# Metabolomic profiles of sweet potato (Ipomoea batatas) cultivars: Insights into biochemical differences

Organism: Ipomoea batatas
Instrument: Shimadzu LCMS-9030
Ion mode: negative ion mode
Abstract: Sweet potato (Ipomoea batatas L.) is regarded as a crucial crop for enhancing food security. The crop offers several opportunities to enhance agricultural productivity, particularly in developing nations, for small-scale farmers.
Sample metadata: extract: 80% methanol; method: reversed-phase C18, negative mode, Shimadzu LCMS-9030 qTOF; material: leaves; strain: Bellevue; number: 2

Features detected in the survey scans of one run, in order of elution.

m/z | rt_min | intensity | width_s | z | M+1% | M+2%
581.144 | 7.21 | 9.4e2 | 5 | - | - | -
580.980 | 7.22 | 1.5e3 | 3 | - | - | -
596.157 | 7.22 | 1.3e3 | 3 | - | - | -
580.841 | 7.22 | 1.3e3 | 4 | - | - | -
597.449 | 7.22 | 1.2e3 | 2 | - | - | -
580.519 | 7.22 | 1.1e3 | 4 | - | - | -
595.908 | 7.22 | 1.0e3 | 5 | - | - | -
596.096 | 7.22 | 1.0e3 | 3 | - | - | -
695.215 | 7.22 | 2.5e3 | 5 | - | - | -
580.395 | 7.22 | 1.3e3 | 3 | 2 | 81 | -
735.210 | 7.22 | 1.2e3 | 5 | - | - | -
579.784 | 7.22 | 1.2e3 | 2 | - | - | -
580.070 | 7.22 | 1.1e3 | 3 | 3 | 171 | -
596.979 | 7.22 | 9.6e2 | 5 | - | - | -
733.218 | 7.22 | 9.5e2 | 5 | - | - | -
597.005 | 7.22 | 9.3e2 | 5 | - | - | -
679.211 | 7.22 | 8.9e2 | 5 | - | - | -
580.428 | 7.23 | 3.0e3 | 1 | - | - | -
596.131 | 7.23 | 2.3e3 | 2 | - | - | -
595.560 | 7.23 | 1.7e3 | 2 | 2 | 61 | -
595.844 | 7.23 | 1.1e3 | 4 | - | - | -
597.067 | 7.23 | 9.8e2 | 2 | - | - | -
596.439 | 7.23 | 2.8e3 | 2 | - | - | -
271.228 | 7.23 | 1.7e3 | 5 | - | - | -
597.016 | 7.23 | 1.2e3 | 2 | - | - | -
665.283 | 7.23 | 1.2e3 | 7 | - | - | -
581.074 | 7.23 | 1.2e3 | 5 | 3 | 136 | -
699.245 | 7.23 | 1.1e3 | 4 | - | - | -
580.147 | 7.24 | 2.6e3 | 3 | - | - | -
579.548 | 7.24 | 1.7e3 | 2 | - | - | -
596.538 | 7.24 | 1.2e3 | 3 | 3 | 90 | -
696.218 | 7.24 | 1.1e3 | 5 | - | - | -
581.008 | 7.24 | 1.1e3 | 4 | - | - | -
478.295 | 7.24 | 9.2e2 | 7 | - | - | -
697.218 | 7.24 | 9.2e2 | 6 | - | - | -
596.080 | 7.24 | 1.6e3 | 5 | 3 | 139 | -
596.867 | 7.24 | 1.0e3 | 7 | - | - | -
596.449 | 7.24 | 3.5e3 | 4 | - | - | -
595.988 | 7.24 | 1.5e3 | 2 | - | - | -
653.252 | 7.24 | 1.1e3 | 6 | - | - | -
595.522 | 7.25 | 1.7e3 | 2 | - | - | -
581.437 | 7.25 | 1.2e3 | 4 | - | - | -
719.205 | 7.25 | 1.1e3 | 3 | - | - | -
579.058 | 7.25 | 1.1e3 | 2 | - | - | -
579.817 | 7.25 | 1.2e3 | 5 | - | - | -
596.950 | 7.25 | 1.1e3 | 9 | - | - | -
598.299 | 7.26 | 2.7e3 | 8 | - | - | -
805.205 | 7.26 | 1.6e3 | 3 | 1 | 55 | 48
580.445 | 7.26 | 2.7e3 | 2 | - | - | -
595.189 | 7.26 | 2.6e3 | 3 | - | - | -
649.277 | 7.26 | 1.6e3 | 6 | - | - | -
595.621 | 7.26 | 1.4e3 | 1 | - | - | -
580.080 | 7.26 | 1.4e3 | 3 | - | - | -
580.922 | 7.26 | 1.2e3 | 5 | - | - | -
379.156 | 7.26 | 1.1e3 | 3 | - | - | -
579.858 | 7.26 | 1.0e3 | 4 | - | - | -
579.575 | 7.26 | 9.0e2 | 2 | - | - | -
595.240 | 7.27 | 1.2e3 | 2 | 2 | 63 | -
715.258 | 7.27 | 2.0e3 | 10 | - | - | -
579.086 | 7.27 | 1.8e3 | 3 | - | - | -
905.475 | 7.27 | 1.2e3 | 6 | - | - | -
596.576 | 7.27 | 9.7e2 | 3 | - | - | -
555.314 | 7.27 | 1.0e3 | 5 | - | - | -
596.474 | 7.28 | 1.5e3 | 2 | - | - | -
595.559 | 7.28 | 1.2e3 | 2 | - | - | -
597.411 | 7.28 | 1.0e3 | 6 | - | - | -
596.019 | 7.28 | 1.0e3 | 3 | - | - | -
426.152 | 7.28 | 1.6e3 | 5 | - | - | -
579.518 | 7.28 | 1.3e3 | 2 | - | - | -
595.167 | 7.29 | 2.6e3 | 1 | - | - | -
515.200 | 7.29 | 2.6e3 | 6 | - | - | -
731.265 | 7.29 | 2.0e3 | 8 | - | - | -
463.248 | 7.29 | 1.5e3 | 8 | - | - | -
579.552 | 7.29 | 1.1e3 | 2 | - | - | -
427.145 | 7.29 | 2.3e3 | 5 | - | - | -
719.259 | 7.29 | 2.0e3 | 5 | 1 | 57 | 41
553.316 | 7.29 | 2.0e3 | 4 | 1 | 46 | -
434.184 | 7.29 | 1.4e3 | 17 | - | - | -
658.372 | 7.29 | 1.4e3 | 4 | - | - | -
580.225 | 7.29 | 1.3e3 | 6 | - | - | -
596.920 | 7.29 | 1.2e3 | 4 | - | - | -
580.808 | 7.29 | 1.1e3 | 8 | - | - | -
579.657 | 7.29 | 9.6e2 | 4 | - | - | -
579.401 | 7.29 | 9.6e2 | 3 | 2 | 67 | -
397.227 | 7.29 | 3.5e3 | 8 | 1 | 29 | -
951.480 | 7.29 | 3.4e3 | 3 | 1 | 70 | 41
130.944 | 7.29 | 1.8e3 | 16 | - | - | -
596.049 | 7.29 | 1.5e3 | 2 | - | - | -
579.815 | 7.29 | 1.4e3 | 2 | - | - | -
132.923 | 7.29 | 1.1e3 | 7 | - | - | -
653.260 | 7.29 | 1.0e3 | 4 | - | - | -
799.252 | 7.29 | 9.4e2 | 6 | - | - | -
375.149 | 7.30 | 1.4e3 | 5 | - | - | -
595.803 | 7.30 | 1.3e3 | 1 | - | - | -
581.040 | 7.30 | 9.5e2 | 5 | - | - | -
248.961 | 7.30 | 9.0e2 | 5 | - | - | -
595.437 | 7.30 | 3.8e3 | 8 | - | - | -
579.203 | 7.30 | 2.1e3 | 2 | - | - | -
278.221 | 7.30 | 2.1e3 | 2 | - | - | -
425.270 | 7.30 | 1.8e3 | 4 | - | - | -
112.985 | 7.30 | 1.5e3 | 4 | - | - | -
595.940 | 7.30 | 1.3e3 | 2 | - | - | -
783.246 | 7.30 | 1.0e3 | 6 | - | - | -
422.231 | 7.30 | 1.8e3 | 4 | - | - | -
596.169 | 7.30 | 1.2e3 | 2 | - | - | -
579.452 | 7.31 | 3.7e3 | 7 | - | - | -
493.136 | 7.31 | 1.5e3 | 4 | 1 | 35 | -
583.288 | 7.31 | 1.3e3 | 11 | - | - | -
579.719 | 7.31 | 1.1e3 | 3 | - | - | -
696.372 | 7.31 | 9.7e2 | 3 | - | - | -
580.006 | 7.31 | 9.1e2 | 6 | - | - | -
657.369 | 7.31 | 3.1e3 | 5 | - | - | -
464.152 | 7.31 | 2.6e3 | 5 | - | - | -
533.290 | 7.31 | 2.5e3 | 5 | - | - | -
567.286 | 7.31 | 1.6e3 | 9 | - | - | -
659.365 | 7.31 | 1.4e3 | 5 | - | - | -
580.981 | 7.31 | 1.4e3 | 3 | - | - | -
579.883 | 7.31 | 1.8e3 | 1 | - | - | -
406.146 | 7.31 | 1.5e3 | 8 | - | - | -
580.953 | 7.31 | 1.1e3 | 2 | - | - | -
441.254 | 7.32 | 2.6e3 | 5 | 1 | 26 | -
535.386 | 7.32 | 1.6e3 | 5 | - | - | -
579.081 | 7.32 | 1.4e3 | 4 | - | - | -
596.432 | 7.32 | 3.1e3 | 2 | - | - | -
398.115 | 7.32 | 2.9e3 | 6 | - | - | -
475.264 | 7.32 | 1.3e3 | 5 | - | - | -
457.373 | 7.32 | 1.0e3 | 5 | - | - | -
316.948 | 7.32 | 1.0e3 | 5 | - | - | -
465.154 | 7.32 | 9.0e2 | 4 | - | - | -
579.696 | 7.32 | 9.0e2 | 2 | - | - | -
580.166 | 7.33 | 1.2e3 | 3 | - | - | -
540.332 | 7.33 | 9.0e2 | 6 | - | - | -
595.455 | 7.33 | 2.8e3 | 2 | - | - | -
580.105 | 7.33 | 1.3e3 | 3 | - | - | -
576.332 | 7.33 | 1.1e3 | 9 | - | - | -
580.431 | 7.33 | 3.8e3 | 2 | - | - | -
100.933 | 7.33 | 3.4e3 | 7 | - | - | -
580.557 | 7.33 | 1.1e3 | 2 | 1 | 52 | -
579.194 | 7.34 | 3.0e3 | 2 | - | - | -
144.923 | 7.34 | 1.5e3 | 6 | - | - | -
580.056 | 7.34 | 1.4e3 | 2 | 3 | 112 | -
117.928 | 7.34 | 1.1e3 | 8 | - | - | -
476.921 | 7.34 | 1.1e3 | 2 | - | - | -
477.212 | 7.34 | 1.0e3 | 2 | - | - | -
395.222 | 7.35 | 1.3e3 | 7 | - | - | -
595.468 | 7.35 | 1.2e3 | 2 | - | - | -
485.280 | 7.35 | 1.1e3 | 6 | - | - | -
569.213 | 7.35 | 9.4e2 | 3 | - | - | -
445.387 | 7.35 | 3.0e3 | 1 | - | - | -
506.327 | 7.35 | 1.7e3 | 4 | - | - | -
476.519 | 7.35 | 1.3e3 | 3 | - | - | -
136.892 | 7.35 | 9.5e2 | 5 | - | - | -
445.132 | 7.35 | 9.3e2 | 6 | - | - | -
477.402 | 7.36 | 2.8e3 | 2 | - | - | -
579.097 | 7.36 | 1.3e3 | 3 | - | - | -
476.802 | 7.36 | 1.1e3 | 2 | - | - | -
612.254 | 7.36 | 9.7e2 | 3 | - | - | -
501.224 | 7.36 | 3.3e3 | 4 | 1 | 32 | -
580.181 | 7.36 | 1.3e3 | 4 | - | - | -
579.544 | 7.36 | 1.0e3 | 2 | - | - | -
595.526 | 7.36 | 9.9e2 | 2 | - | - | -
477.814 | 7.36 | 9.8e2 | 2 | - | - | -
445.548 | 7.36 | 1.8e3 | 1 | - | - | -
529.161 | 7.36 | 1.2e3 | 4 | - | - | -
581.211 | 7.37 | 3.4e3 | 3 | 1 | 28 | -
545.272 | 7.37 | 2.5e3 | 7 | - | - | -
595.176 | 7.37 | 2.5e3 | 4 | - | - | -
134.894 | 7.37 | 2.2e3 | 8 | - | - | -
503.196 | 7.37 | 1.6e3 | 5 | - | - | -
477.172 | 7.37 | 1.1e3 | 3 | - | - | -
585.155 | 7.37 | 1.2e3 | 12 | - | - | -
649.200 | 7.37 | 1.0e3 | 4 | - | - | -
435.243 | 7.37 | 4.0e3 | 7 | 1 | 21 | -
508.277 | 7.37 | 3.4e3 | 8 | 1 | 27 | -
586.164 | 7.37 | 1.3e3 | 20 | - | - | -
901.463 | 7.38 | 2.4e3 | 6 | 1 | 59 | -
445.174 | 7.38 | 2.4e3 | 2 | - | - | -
476.895 | 7.38 | 1.0e3 | 4 | - | - | -
534.165 | 7.38 | 9.2e2 | 6 | - | - | -
528.160 | 7.38 | 2.3e3 | 7 | - | - | -
476.737 | 7.38 | 1.0e3 | 3 | - | - | -
596.184 | 7.38 | 9.6e2 | 2 | - | - | -
944.506 | 7.39 | 3.0e3 | 7 | 1 | 53 | 28
566.135 | 7.39 | 2.2e3 | 17 | - | - | -
515.230 | 7.39 | 1.9e3 | 2 | - | - | -
579.164 | 7.39 | 1.3e3 | 2 | - | - | -
546.280 | 7.39 | 1.2e3 | 3 | - | - | -
447.784 | 7.39 | 1.1e3 | 10 | - | - | -
580.398 | 7.39 | 1.0e3 | 3 | - | - | -
596.450 | 7.39 | 9.5e2 | 2 | - | - | -
533.162 | 7.39 | 1.9e3 | 12 | - | - | -
579.203 | 7.39 | 1.9e3 | 3 | - | - | -
476.576 | 7.39 | 1.1e3 | 3 | - | - | -
279.167 | 7.39 | 9.1e2 | 1 | - | - | -
579.185 | 7.39 | 2.7e3 | 1 | - | - | -
910.524 | 7.39 | 1.9e3 | 6 | - | - | -
445.109 | 7.39 | 1.7e3 | 3 | - | - | -
599.171 | 7.39 | 1.4e3 | 13 | - | - | -
561.159 | 7.39 | 1.1e3 | 10 | - | - | -
544.168 | 7.40 | 1.5e3 | 10 | - | - | -
